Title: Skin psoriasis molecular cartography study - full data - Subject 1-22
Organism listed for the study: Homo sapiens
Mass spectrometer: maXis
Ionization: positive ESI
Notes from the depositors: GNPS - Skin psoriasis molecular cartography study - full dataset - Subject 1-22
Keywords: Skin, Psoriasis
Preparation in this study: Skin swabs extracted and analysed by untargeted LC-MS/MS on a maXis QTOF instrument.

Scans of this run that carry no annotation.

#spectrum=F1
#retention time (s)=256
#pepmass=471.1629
m/z & I(rel) \\
95.084 & 3 \\
103.076 & 4 \\
124.039 & 3 \\
133.086 & 4 \\
177.113 & 4 \\
203.069 & 5 \\
219.131 & 4 \\
236.080 & 6 \\
245.143 & 5 \\
261.108 & 10 \\
267.155 & 4 \\
301.147 & 3 \\
315.117 & 3 \\
373.208 & 4 \\
419.307 & 3 \\
435.263 & 7 \\
453.322 & 3 \\
471.165 & 100 \\

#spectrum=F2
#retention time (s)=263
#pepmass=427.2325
m/z & I(rel) \\
83.047 & 4 \\
93.070 & 4 \\
188.071 & 4 \\
191.104 & 4 \\
193.067 & 6 \\
211.133 & 4 \\
227.173 & 5 \\
369.195 & 4 \\
375.222 & 4 \\
375.258 & 6 \\
377.276 & 5 \\
380.273 & 4 \\
389.226 & 4 \\
393.228 & 7 \\
393.257 & 6 \\
425.214 & 16 \\
425.251 & 26 \\
427.231 & 100 \\

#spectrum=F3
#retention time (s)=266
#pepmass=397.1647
m/z & I(rel) \\
85.067 & 17 \\
95.050 & 33 \\
163.042 & 19 \\
175.041 & 47 \\
181.081 & 23 \\
205.054 & 14 \\
235.130 & 15 \\
245.117 & 100 \\
293.167 & 13 \\
327.090 & 35 \\
360.251 & 15 \\
378.233 & 13 \\
378.331 & 15 \\
379.245 & 19 \\
381.230 & 20 \\
395.212 & 23 \\
395.234 & 22 \\
397.168 & 70 \\

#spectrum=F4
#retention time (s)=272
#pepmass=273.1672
m/z & I(rel) \\
99.081 & 10 \\
111.078 & 5 \\
139.111 & 5 \\
171.133 & 3 \\
181.063 & 5 \\
195.078 & 3 \\
211.130 & 5 \\
215.137 & 4 \\
215.175 & 3 \\
219.142 & 4 \\
232.106 & 5 \\
239.205 & 4 \\
243.122 & 4 \\
245.113 & 4 \\
271.108 & 3 \\
271.160 & 3 \\
271.189 & 5 \\
273.167 & 100 \\

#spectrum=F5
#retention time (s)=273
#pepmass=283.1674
m/z & I(rel) \\
77.045 & 10 \\
95.087 & 16 \\
97.065 & 10 \\
107.050 & 100 \\
109.064 & 12 \\
125.097 & 16 \\
127.073 & 10 \\
159.114 & 9 \\
183.065 & 11 \\
184.107 & 10 \\
189.129 & 50 \\
197.118 & 9 \\
221.047 & 10 \\
249.150 & 13 \\
265.132 & 13 \\
266.155 & 9 \\
267.207 & 11 \\
281.237 & 15 \\

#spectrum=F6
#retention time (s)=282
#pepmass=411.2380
m/z & I(rel) \\
91.054 & 5 \\
99.045 & 6 \\
127.076 & 6 \\
171.115 & 5 \\
209.154 & 11 \\
229.143 & 5 \\
239.092 & 6 \\
257.041 & 5 \\
291.117 & 5 \\
307.264 & 6 \\
310.272 & 5 \\
359.262 & 7 \\
375.250 & 10 \\
392.212 & 9 \\
393.265 & 14 \\
409.219 & 8 \\
409.253 & 10 \\
411.235 & 100 \\

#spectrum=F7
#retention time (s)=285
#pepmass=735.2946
m/z & I(rel) \\
135.079 & 4 \\
147.046 & 4 \\
164.084 & 4 \\
184.068 & 6 \\
231.097 & 3 \\
231.134 & 3 \\
316.080 & 4 \\
335.181 & 5 \\
367.194 & 3 \\
421.226 & 4 \\
423.281 & 4 \\
433.258 & 3 \\
456.265 & 4 \\
470.253 & 4 \\
534.524 & 4 \\
733.381 & 6 \\
733.432 & 9 \\
735.294 & 100 \\

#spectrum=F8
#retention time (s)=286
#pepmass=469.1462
m/z & I(rel) \\
109.100 & 6 \\
175.108 & 6 \\
205.125 & 5 \\
212.105 & 5 \\
233.079 & 6 \\
239.085 & 6 \\
245.155 & 6 \\
249.118 & 6 \\
261.109 & 9 \\
273.180 & 7 \\
307.198 & 5 \\
435.276 & 9 \\
452.280 & 5 \\
453.313 & 6 \\
466.246 & 5 \\
467.248 & 10 \\
467.286 & 9 \\
469.146 & 100 \\

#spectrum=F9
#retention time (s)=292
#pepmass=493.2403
m/z & I(rel) \\
125.095 & 3 \\
133.098 & 3 \\
143.107 & 4 \\
167.104 & 4 \\
189.115 & 3 \\
227.167 & 3 \\
245.143 & 6 \\
249.110 & 25 \\
250.115 & 5 \\
267.118 & 7 \\
295.212 & 3 \\
305.138 & 17 \\
306.141 & 4 \\
335.165 & 3 \\
417.267 & 3 \\
491.255 & 5 \\
491.303 & 12 \\
493.242 & 100 \\

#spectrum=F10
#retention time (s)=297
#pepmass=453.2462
m/z & I(rel) \\
101.066 & 5 \\
107.085 & 7 \\
117.079 & 5 \\
167.110 & 9 \\
171.101 & 5 \\
189.114 & 5 \\
209.116 & 8 \\
229.152 & 9 \\
239.090 & 9 \\
265.136 & 5 \\
275.167 & 5 \\
332.159 & 5 \\
391.248 & 7 \\
405.221 & 6 \\
415.259 & 5 \\
451.272 & 33 \\
451.301 & 19 \\
453.245 & 100 \\

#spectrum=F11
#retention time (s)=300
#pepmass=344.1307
m/z & I(rel) \\
105.037 & 3 \\
155.069 & 33 \\
156.073 & 6 \\
163.037 & 2 \\
163.075 & 14 \\
173.079 & 3 \\
181.061 & 5 \\
229.042 & 4 \\
236.080 & 6 \\
251.079 & 32 \\
255.054 & 4 \\
258.090 & 6 \\
273.064 & 13 \\
291.078 & 4 \\
291.197 & 4 \\
317.091 & 4 \\
322.115 & 16 \\
344.130 & 100 \\

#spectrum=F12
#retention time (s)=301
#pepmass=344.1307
m/z & I(rel) \\
105.035 & 5 \\
127.072 & 3 \\
155.069 & 22 \\
156.073 & 4 \\
163.076 & 26 \\
173.083 & 5 \\
181.064 & 5 \\
214.101 & 3 \\
222.082 & 3 \\
226.218 & 6 \\
236.082 & 8 \\
251.080 & 21 \\
273.064 & 14 \\
280.111 & 5 \\
291.073 & 7 \\
309.206 & 5 \\
322.115 & 7 \\
344.129 & 100 \\

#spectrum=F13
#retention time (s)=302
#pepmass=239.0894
m/z & I(rel) \\
83.087 & 7 \\
93.068 & 3 \\
105.033 & 15 \\
108.088 & 4 \\
111.043 & 4 \\
111.080 & 4 \\
112.083 & 5 \\
117.087 & 3 \\
123.041 & 4 \\
128.078 & 5 \\
151.116 & 3 \\
163.075 & 24 \\
179.106 & 4 \\
181.125 & 4 \\
203.144 & 3 \\
221.162 & 6 \\
222.134 & 3 \\
239.090 & 100 \\

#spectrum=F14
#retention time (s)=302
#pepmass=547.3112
m/z & I(rel) \\
121.102 & 40 \\
189.111 & 83 \\
229.145 & 43 \\
245.140 & 41 \\
316.285 & 59 \\
337.109 & 69 \\
344.122 & 41 \\
355.208 & 47 \\
373.215 & 46 \\
415.235 & 66 \\
493.289 & 40 \\
511.282 & 52 \\
511.328 & 72 \\
511.360 & 51 \\
529.293 & 72 \\
529.335 & 49 \\
531.305 & 50 \\
545.350 & 100 \\

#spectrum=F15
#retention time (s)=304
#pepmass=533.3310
m/z & I(rel) \\
125.098 & 30 \\
175.094 & 22 \\
184.077 & 32 \\
189.110 & 44 \\
217.143 & 23 \\
227.130 & 22 \\
245.138 & 36 \\
345.229 & 41 \\
355.214 & 36 \\
359.241 & 33 \\
373.222 & 100 \\
374.218 & 21 \\
387.240 & 60 \\
497.306 & 28 \\
515.325 & 90 \\
516.328 & 18 \\
531.286 & 37 \\
531.360 & 22 \\

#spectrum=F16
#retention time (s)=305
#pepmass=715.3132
m/z & I(rel) \\
107.086 & 4 \\
171.102 & 6 \\
219.104 & 4 \\
227.124 & 5 \\
245.145 & 5 \\
310.683 & 5 \\
333.198 & 5 \\
337.109 & 7 \\
383.191 & 4 \\
437.210 & 6 \\
594.402 & 5 \\
613.263 & 5 \\
651.303 & 4 \\
663.458 & 6 \\
712.391 & 6 \\
713.341 & 9 \\
713.375 & 14 \\
715.314 & 100 \\

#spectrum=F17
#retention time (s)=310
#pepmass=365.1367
m/z & I(rel) \\
123.043 & 10 \\
133.085 & 8 \\
152.115 & 9 \\
167.105 & 12 \\
189.128 & 12 \\
191.140 & 10 \\
195.140 & 10 \\
235.083 & 11 \\
250.138 & 9 \\
329.229 & 9 \\
331.183 & 13 \\
336.169 & 11 \\
347.316 & 10 \\
348.239 & 13 \\
349.258 & 22 \\
363.183 & 16 \\
363.216 & 27 \\
365.134 & 100 \\

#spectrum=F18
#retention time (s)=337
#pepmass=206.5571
m/z & I(rel) \\
105.034 & 100 \\
105.060 & 17 \\
135.104 & 9 \\
163.093 & 11 \\
195.047 & 28 \\
197.013 & 71 \\

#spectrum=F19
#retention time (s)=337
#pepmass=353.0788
m/z & I(rel) \\
99.080 & 13 \\
101.059 & 29 \\
123.040 & 17 \\
127.078 & 17 \\
147.119 & 17 \\
157.087 & 12 \\
184.074 & 14 \\
219.105 & 12 \\
222.107 & 14 \\
263.184 & 12 \\
293.206 & 18 \\
307.243 & 14 \\
332.144 & 19 \\
335.183 & 15 \\
337.103 & 45 \\
351.184 & 34 \\
351.217 & 100 \\
353.079 & 88 \\

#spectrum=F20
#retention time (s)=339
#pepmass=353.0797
m/z & I(rel) \\
101.058 & 15 \\
125.096 & 15 \\
145.117 & 15 \\
175.119 & 23 \\
179.108 & 18 \\
189.052 & 17 \\
199.060 & 14 \\
233.075 & 14 \\
236.173 & 18 \\
271.201 & 17 \\
285.070 & 15 \\
305.216 & 16 \\
319.229 & 15 \\
331.306 & 18 \\
335.158 & 16 \\
335.216 & 22 \\
351.214 & 100 \\
353.080 & 30 \\

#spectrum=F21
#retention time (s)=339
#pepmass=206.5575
m/z & I(rel) \\
103.076 & 10 \\
105.033 & 100 \\
117.090 & 10 \\
149.100 & 11 \\
195.030 & 12 \\
195.057 & 15 \\
197.016 & 18 \\

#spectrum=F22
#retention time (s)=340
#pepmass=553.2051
m/z & I(rel) \\
239.122 & 4 \\
337.104 & 100 \\
338.108 & 18 \\
535.328 & 4 \\
551.320 & 6 \\

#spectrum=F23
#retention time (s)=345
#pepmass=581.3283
m/z & I(rel) \\
123.043 & 7 \\
211.112 & 4 \\
227.126 & 5 \\
265.140 & 12 \\
267.123 & 4 \\
267.158 & 24 \\
337.104 & 27 \\
337.202 & 4 \\
365.134 & 7 \\
393.222 & 5 \\
393.262 & 3 \\
409.221 & 6 \\
421.223 & 10 \\
421.259 & 3 \\
564.323 & 4 \\
578.307 & 4 \\
579.352 & 21 \\
581.329 & 100 \\

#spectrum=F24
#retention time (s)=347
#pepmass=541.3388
m/z & I(rel) \\
93.070 & 30 \\
109.104 & 39 \\
171.102 & 34 \\
189.112 & 46 \\
209.115 & 34 \\
227.130 & 100 \\
293.212 & 30 \\
295.190 & 33 \\
337.100 & 28 \\
353.236 & 64 \\
399.235 & 49 \\
400.245 & 31 \\
507.371 & 46 \\
521.339 & 35 \\
523.317 & 28 \\
539.282 & 43 \\
539.321 & 43 \\
541.340 & 60 \\

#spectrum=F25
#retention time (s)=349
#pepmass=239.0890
m/z & I(rel) \\
99.079 & 3 \\
105.036 & 4 \\
105.076 & 4 \\
109.099 & 4 \\
125.091 & 4 \\
131.084 & 3 \\
147.089 & 4 \\
151.112 & 3 \\
163.073 & 15 \\
179.107 & 3 \\
181.051 & 5 \\
181.154 & 3 \\
195.103 & 4 \\
221.153 & 4 \\
221.193 & 10 \\
223.173 & 5 \\
223.209 & 4 \\
239.088 & 100 \\

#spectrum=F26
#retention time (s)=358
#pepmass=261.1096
m/z & I(rel) \\
117.094 & 8 \\
123.078 & 7 \\
133.099 & 7 \\
143.102 & 6 \\
183.143 & 6 \\
189.107 & 6 \\
197.152 & 5 \\
199.129 & 6 \\
201.112 & 6 \\
207.136 & 6 \\
209.114 & 7 \\
209.146 & 9 \\
220.937 & 5 \\
225.149 & 18 \\
227.128 & 9 \\
228.175 & 5 \\
242.066 & 5 \\
261.114 & 100 \\

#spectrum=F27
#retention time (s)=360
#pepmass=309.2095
m/z & I(rel) \\
91.044 & 4 \\
109.104 & 5 \\
117.091 & 9 \\
123.087 & 5 \\
193.122 & 100 \\
194.125 & 16 \\
209.110 & 4 \\
291.194 & 14 \\
293.215 & 7 \\
307.191 & 6 \\

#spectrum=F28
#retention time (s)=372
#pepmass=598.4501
m/z & I(rel) \\
99.045 & 11 \\
99.081 & 17 \\
135.079 & 10 \\
157.120 & 62 \\
175.133 & 19 \\
193.123 & 13 \\
273.157 & 9 \\
391.302 & 12 \\
421.230 & 13 \\
455.299 & 9 \\
543.365 & 11 \\
579.445 & 11 \\
581.326 & 9 \\
595.359 & 20 \\
595.417 & 12 \\
596.346 & 12 \\
596.381 & 11 \\
598.449 & 100 \\

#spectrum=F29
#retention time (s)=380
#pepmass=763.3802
m/z & I(rel) \\
321.141 & 5 \\
365.138 & 17 \\
419.181 & 10 \\
421.232 & 100 \\
422.236 & 19 \\

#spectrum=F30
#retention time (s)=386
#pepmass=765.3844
m/z & I(rel) \\
133.081 & 6 \\
184.074 & 8 \\
227.130 & 13 \\
283.020 & 69 \\
284.033 & 6 \\
366.140 & 8 \\
421.226 & 10 \\
421.258 & 9 \\
483.370 & 10 \\
484.370 & 16 \\
485.375 & 11 \\
505.354 & 47 \\
506.365 & 8 \\
698.337 & 6 \\
762.408 & 8 \\
762.549 & 6 \\
763.433 & 30 \\
765.385 & 100 \\

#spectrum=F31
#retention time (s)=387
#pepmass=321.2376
m/z & I(rel) \\
89.059 & 5 \\
99.080 & 5 \\
115.112 & 3 \\
135.123 & 6 \\
145.088 & 4 \\
151.098 & 6 \\
205.061 & 4 \\
235.169 & 4 \\
237.186 & 5 \\
243.139 & 3 \\
253.192 & 5 \\
263.214 & 4 \\
303.192 & 8 \\
304.175 & 3 \\
315.176 & 3 \\
319.181 & 5 \\
319.226 & 11 \\
321.240 & 100 \\

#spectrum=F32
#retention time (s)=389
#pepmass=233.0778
m/z & I(rel) \\
101.065 & 3 \\
109.097 & 4 \\
111.057 & 3 \\
121.107 & 3 \\
133.066 & 3 \\
134.010 & 3 \\
152.062 & 3 \\
155.069 & 8 \\
173.084 & 5 \\
209.028 & 4 \\
217.077 & 3 \\
217.108 & 14 \\
217.145 & 3 \\
218.118 & 3 \\
233.079 & 100 \\

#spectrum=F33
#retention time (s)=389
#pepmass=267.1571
m/z & I(rel) \\
87.044 & 5 \\
105.072 & 6 \\
115.075 & 4 \\
121.106 & 6 \\
125.092 & 4 \\
133.104 & 5 \\
139.073 & 5 \\
169.159 & 5 \\
175.116 & 4 \\
178.045 & 4 \\
186.119 & 4 \\
190.136 & 4 \\
221.185 & 8 \\
231.141 & 5 \\
251.189 & 11 \\
252.942 & 5 \\
265.144 & 8 \\
267.156 & 100 \\

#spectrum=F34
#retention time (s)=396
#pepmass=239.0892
m/z & I(rel) \\
83.084 & 3 \\
105.034 & 4 \\
117.093 & 4 \\
121.097 & 4 \\
150.104 & 3 \\
163.076 & 11 \\
164.075 & 5 \\
197.037 & 4 \\
205.261 & 4 \\
220.099 & 3 \\
239.088 & 100 \\

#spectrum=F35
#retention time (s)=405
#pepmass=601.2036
m/z & I(rel) \\
117.093 & 2 \\
177.109 & 2 \\
233.079 & 10 \\
233.115 & 1 \\
257.153 & 1 \\
381.095 & 12 \\
382.096 & 2 \\
385.176 & 2 \\
416.255 & 2 \\
417.327 & 1 \\
479.168 & 12 \\
479.278 & 2 \\
480.158 & 2 \\
566.398 & 2 \\
583.441 & 2 \\
599.311 & 1 \\
599.357 & 2 \\
601.205 & 100 \\

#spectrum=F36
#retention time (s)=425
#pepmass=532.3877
m/z & I(rel) \\
147.100 & 2 \\
177.114 & 2 \\
209.149 & 3 \\
235.133 & 2 \\
268.161 & 2 \\
291.217 & 2 \\
297.046 & 2 \\
319.187 & 3 \\
331.179 & 2 \\
343.241 & 2 \\
355.235 & 2 \\
377.222 & 2 \\
452.397 & 2 \\
495.370 & 3 \\
497.342 & 2 \\
529.352 & 6 \\
530.354 & 4 \\
532.389 & 100 \\

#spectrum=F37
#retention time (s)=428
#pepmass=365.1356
m/z & I(rel) \\
95.088 & 4 \\
111.082 & 4 \\
127.148 & 3 \\
135.104 & 3 \\
151.095 & 11 \\
151.186 & 4 \\
202.168 & 4 \\
207.141 & 3 \\
251.135 & 3 \\
277.186 & 4 \\
297.187 & 4 \\
345.282 & 3 \\
347.315 & 8 \\
349.262 & 8 \\
350.269 & 4 \\
363.141 & 4 \\
363.212 & 4 \\
365.134 & 100 \\

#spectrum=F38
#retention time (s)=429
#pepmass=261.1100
m/z & I(rel) \\
123.077 & 14 \\
128.115 & 7 \\
142.964 & 13 \\
167.106 & 6 \\
173.131 & 4 \\
192.170 & 6 \\
202.139 & 7 \\
209.094 & 7 \\
218.063 & 8 \\
225.148 & 15 \\
227.164 & 23 \\
227.998 & 3 \\
242.222 & 9 \\
245.130 & 9 \\
261.110 & 100 \\

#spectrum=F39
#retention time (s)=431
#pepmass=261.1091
m/z & I(rel) \\
105.078 & 7 \\
107.084 & 5 \\
125.092 & 5 \\
151.076 & 9 \\
164.153 & 9 \\
185.116 & 10 \\
207.135 & 9 \\
209.154 & 10 \\
261.110 & 100 \\

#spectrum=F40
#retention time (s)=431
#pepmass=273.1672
m/z & I(rel) \\
120.085 & 4 \\
133.097 & 6 \\
171.115 & 7 \\
175.119 & 5 \\
195.145 & 5 \\
201.125 & 4 \\
211.137 & 8 \\
215.059 & 5 \\
217.083 & 4 \\
226.956 & 2 \\
227.230 & 4 \\
237.186 & 4 \\
253.251 & 6 \\
255.154 & 4 \\
257.139 & 5 \\
260.260 & 3 \\
271.149 & 3 \\
273.168 & 100 \\

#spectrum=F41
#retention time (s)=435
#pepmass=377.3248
m/z & I(rel) \\
89.058 & 39 \\
107.073 & 27 \\
113.133 & 16 \\
125.118 & 7 \\
133.089 & 22 \\
151.094 & 7 \\
159.114 & 7 \\
177.111 & 13 \\
178.121 & 10 \\
193.120 & 8 \\
195.125 & 67 \\
227.106 & 8 \\
253.105 & 7 \\
263.070 & 7 \\
291.237 & 7 \\
309.174 & 7 \\
361.272 & 8 \\
377.329 & 100 \\

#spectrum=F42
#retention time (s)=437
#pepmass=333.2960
m/z & I(rel) \\
89.061 & 5 \\
107.070 & 6 \\
133.085 & 7 \\
149.059 & 100 \\
150.063 & 11 \\
151.093 & 14 \\
152.101 & 6 \\
331.210 & 24 \\
331.296 & 4 \\

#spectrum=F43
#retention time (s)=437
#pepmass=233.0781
m/z & I(rel) \\
101.062 & 4 \\
109.026 & 5 \\
110.908 & 4 \\
121.103 & 4 \\
144.093 & 4 \\
155.073 & 3 \\
169.158 & 4 \\
172.129 & 2 \\
173.079 & 12 \\
177.049 & 3 \\
215.126 & 4 \\
217.105 & 21 \\
233.079 & 100 \\

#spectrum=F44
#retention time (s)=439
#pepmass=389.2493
m/z & I(rel) \\
109.100 & 5 \\
110.110 & 5 \\
112.083 & 4 \\
121.066 & 5 \\
123.116 & 4 \\
153.131 & 5 \\
162.134 & 6 \\
163.146 & 6 \\
265.182 & 5 \\
285.008 & 4 \\
291.203 & 5 \\
291.305 & 5 \\
294.283 & 5 \\
305.274 & 5 \\
331.110 & 5 \\
387.235 & 12 \\
387.279 & 8 \\
389.249 & 100 \\

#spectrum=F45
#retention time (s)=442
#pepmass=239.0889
m/z & I(rel) \\
95.086 & 5 \\
105.032 & 8 \\
123.041 & 6 \\
123.081 & 6 \\
155.077 & 6 \\
163.073 & 10 \\
183.176 & 5 \\
198.134 & 4 \\
203.144 & 3 \\
221.083 & 5 \\
239.092 & 100 \\

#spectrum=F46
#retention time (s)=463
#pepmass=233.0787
m/z & I(rel) \\
91.053 & 3 \\
99.043 & 3 \\
125.056 & 3 \\
131.091 & 3 \\
154.094 & 2 \\
173.096 & 4 \\
205.989 & 4 \\
217.107 & 12 \\
233.078 & 100 \\

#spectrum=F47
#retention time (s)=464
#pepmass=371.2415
m/z & I(rel) \\
81.066 & 4 \\
156.075 & 4 \\
211.091 & 3 \\
229.223 & 4 \\
243.944 & 3 \\
269.268 & 4 \\
305.267 & 3 \\
313.187 & 3 \\
329.188 & 4 \\
335.290 & 3 \\
353.257 & 4 \\
353.303 & 4 \\
355.261 & 3 \\
369.172 & 3 \\
369.214 & 6 \\
369.257 & 3 \\
369.296 & 39 \\
371.240 & 100 \\

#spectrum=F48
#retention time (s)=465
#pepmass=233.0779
m/z & I(rel) \\
97.067 & 5 \\
133.963 & 3 \\
147.001 & 5 \\
151.941 & 4 \\
162.100 & 3 \\
187.071 & 4 \\
217.107 & 19 \\
217.212 & 5 \\
218.108 & 4 \\
233.078 & 100 \\

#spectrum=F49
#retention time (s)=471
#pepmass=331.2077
m/z & I(rel) \\
79.024 & 3 \\
149.059 & 70 \\
149.130 & 3 \\
150.062 & 10 \\
190.942 & 3 \\
329.194 & 11 \\
331.208 & 100 \\

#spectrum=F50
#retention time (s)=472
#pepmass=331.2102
m/z & I(rel) \\
105.035 & 9 \\
111.122 & 4 \\
149.060 & 82 \\
149.099 & 4 \\
183.145 & 4 \\
297.183 & 4 \\
311.297 & 5 \\
315.119 & 5 \\
329.194 & 9 \\
331.210 & 100 \\

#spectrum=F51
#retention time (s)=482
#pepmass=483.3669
m/z & I(rel) \\
82.945 & 5 \\
107.084 & 7 \\
125.057 & 5 \\
125.093 & 7 \\
149.131 & 5 \\
151.151 & 6 \\
157.124 & 5 \\
175.143 & 5 \\
227.126 & 6 \\
239.148 & 5 \\
250.179 & 5 \\
295.239 & 4 \\
339.292 & 5 \\
435.367 & 5 \\
465.339 & 12 \\
467.376 & 10 \\
481.356 & 47 \\
483.374 & 100 \\

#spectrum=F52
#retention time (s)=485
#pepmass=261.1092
m/z & I(rel) \\
107.086 & 8 \\
107.970 & 9 \\
123.080 & 6 \\
127.085 & 8 \\
151.103 & 4 \\
165.129 & 10 \\
167.102 & 6 \\
219.030 & 4 \\
225.141 & 4 \\
227.163 & 7 \\
243.163 & 5 \\
243.182 & 4 \\
261.111 & 100 \\

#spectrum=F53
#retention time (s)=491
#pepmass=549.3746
m/z & I(rel) \\
108.085 & 3 \\
117.094 & 2 \\
137.098 & 2 \\
149.130 & 2 \\
181.129 & 2 \\
199.138 & 2 \\
219.104 & 2 \\
233.114 & 2 \\
267.123 & 2 \\
337.105 & 3 \\
349.270 & 2 \\
431.320 & 2 \\
438.277 & 2 \\
472.365 & 2 \\
511.384 & 2 \\
546.377 & 3 \\
547.363 & 12 \\
549.376 & 100 \\

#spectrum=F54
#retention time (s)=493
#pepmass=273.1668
m/z & I(rel) \\
107.066 & 1 \\
107.087 & 3 \\
117.093 & 4 \\
123.119 & 4 \\
141.125 & 2 \\
160.964 & 5 \\
173.092 & 3 \\
219.216 & 3 \\
227.051 & 3 \\
229.072 & 2 \\
241.238 & 2 \\
255.117 & 3 \\
255.174 & 3 \\
255.241 & 2 \\
271.156 & 2 \\
273.166 & 100 \\

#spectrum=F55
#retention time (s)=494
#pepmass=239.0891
m/z & I(rel) \\
90.976 & 8 \\
158.155 & 7 \\
163.063 & 11 \\
164.076 & 9 \\
167.071 & 7 \\
203.028 & 3 \\
213.114 & 9 \\
223.095 & 7 \\
239.090 & 100 \\

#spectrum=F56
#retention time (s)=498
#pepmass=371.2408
m/z & I(rel) \\
85.053 & 2 \\
107.084 & 2 \\
123.079 & 2 \\
151.147 & 2 \\
184.070 & 2 \\
249.142 & 2 \\
255.152 & 2 \\
268.128 & 2 \\
326.277 & 2 \\
329.194 & 2 \\
338.319 & 2 \\
353.304 & 6 \\
369.000 & 3 \\
369.132 & 2 \\
369.231 & 5 \\
369.299 & 4 \\
369.428 & 6 \\
371.242 & 100 \\

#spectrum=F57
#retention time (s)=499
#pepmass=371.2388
m/z & I(rel) \\
76.039 & 3 \\
123.116 & 3 \\
129.089 & 4 \\
200.204 & 3 \\
230.143 & 3 \\
268.269 & 4 \\
269.141 & 3 \\
297.134 & 3 \\
325.334 & 3 \\
335.229 & 3 \\
353.244 & 3 \\
353.303 & 4 \\
355.320 & 3 \\
369.193 & 5 \\
369.251 & 3 \\
369.340 & 4 \\
369.426 & 12 \\
371.240 & 100 \\

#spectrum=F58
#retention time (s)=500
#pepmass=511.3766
m/z & I(rel) \\
119.084 & 31 \\
131.087 & 26 \\
147.120 & 46 \\
175.147 & 44 \\
187.148 & 29 \\
189.168 & 30 \\
191.178 & 77 \\
199.149 & 39 \\
201.165 & 47 \\
203.181 & 100 \\
229.193 & 31 \\
267.157 & 69 \\
391.344 & 31 \\
392.336 & 30 \\
451.360 & 77 \\
452.381 & 29 \\
453.366 & 27 \\
509.381 & 76 \\

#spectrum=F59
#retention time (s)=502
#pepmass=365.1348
m/z & I(rel) \\
101.060 & 3 \\
117.094 & 4 \\
157.102 & 4 \\
157.123 & 5 \\
175.111 & 3 \\
191.150 & 3 \\
215.161 & 3 \\
227.960 & 4 \\
231.064 & 3 \\
233.180 & 4 \\
247.124 & 3 \\
251.127 & 3 \\
253.141 & 4 \\
300.191 & 3 \\
318.880 & 4 \\
349.258 & 6 \\
363.213 & 11 \\
365.135 & 100 \\

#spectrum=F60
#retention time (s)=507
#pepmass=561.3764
m/z & I(rel) \\
142.055 & 2 \\
203.104 & 2 \\
233.171 & 2 \\
243.173 & 2 \\
249.112 & 4 \\
263.163 & 8 \\
306.132 & 2 \\
330.229 & 2 \\
337.113 & 4 \\
349.265 & 2 \\
350.221 & 2 \\
475.365 & 2 \\
494.353 & 2 \\
505.330 & 2 \\
558.404 & 2 \\
559.395 & 9 \\
559.515 & 24 \\
561.377 & 100 \\
